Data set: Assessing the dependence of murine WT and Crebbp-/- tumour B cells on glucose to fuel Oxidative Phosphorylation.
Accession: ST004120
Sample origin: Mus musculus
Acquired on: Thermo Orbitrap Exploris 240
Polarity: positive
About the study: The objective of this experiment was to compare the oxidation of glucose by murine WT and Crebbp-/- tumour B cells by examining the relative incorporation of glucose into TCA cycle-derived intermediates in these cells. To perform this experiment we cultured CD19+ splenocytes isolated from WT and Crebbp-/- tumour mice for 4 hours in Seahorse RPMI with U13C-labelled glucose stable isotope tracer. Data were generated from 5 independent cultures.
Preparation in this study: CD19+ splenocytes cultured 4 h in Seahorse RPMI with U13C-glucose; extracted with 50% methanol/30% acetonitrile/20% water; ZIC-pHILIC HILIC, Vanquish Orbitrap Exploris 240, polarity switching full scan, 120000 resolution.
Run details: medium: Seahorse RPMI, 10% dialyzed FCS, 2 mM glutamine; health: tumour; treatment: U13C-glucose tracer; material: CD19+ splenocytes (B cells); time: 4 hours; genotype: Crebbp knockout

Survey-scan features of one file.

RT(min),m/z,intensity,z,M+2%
18.05,95.061,6.7e5,-,-
18.05,212.089,3.9e5,-,-
18.07,194.118,1.0e6,-,-
18.07,112.087,8.3e5,-,-
18.09,118.086,5.2e5,-,-
18.09,100.078,1.1e5,-,-
18.12,95.061,6.2e5,-,-
18.14,407.193,5.3e4,-,-
18.17,119.040,1.1e5,-,-
18.19,257.153,5.9e4,-,-
18.20,239.139,6.6e5,-,-
18.20,212.089,3.6e5,-,-
18.22,198.001,8.8e4,-,-
18.22,274.944,5.9e4,-,-
18.25,301.147,1.2e5,-,-
18.29,95.061,6.2e5,-,-
18.29,101.079,3.9e5,-,-
18.29,213.092,1.8e5,-,-
18.29,215.103,5.8e4,-,-
18.30,213.095,4.4e5,-,-
18.30,212.090,3.6e5,-,-
18.32,123.040,3.5e5,-,-
18.32,139.018,2.2e5,-,-
18.32,96.957,1.4e5,-,-
18.32,346.982,5.4e4,-,-
18.35,212.102,4.3e5,1,-
18.37,212.105,1.2e5,-,-
18.37,84.044,7.0e4,-,-
18.37,100.078,5.5e4,-,-
18.39,212.100,9.2e5,1,-
18.39,212.103,2.7e5,1,-
18.40,186.124,2.6e5,-,-
18.40,175.133,6.1e4,-,-
18.40,250.994,5.2e4,-,-
18.42,239.139,6.8e5,-,-
18.42,710.078,6.3e4,-,-
18.45,194.118,9.4e5,-,-
18.47,215.094,2.2e5,-,-
18.47,233.968,8.2e4,-,-
18.49,118.086,4.9e5,-,-
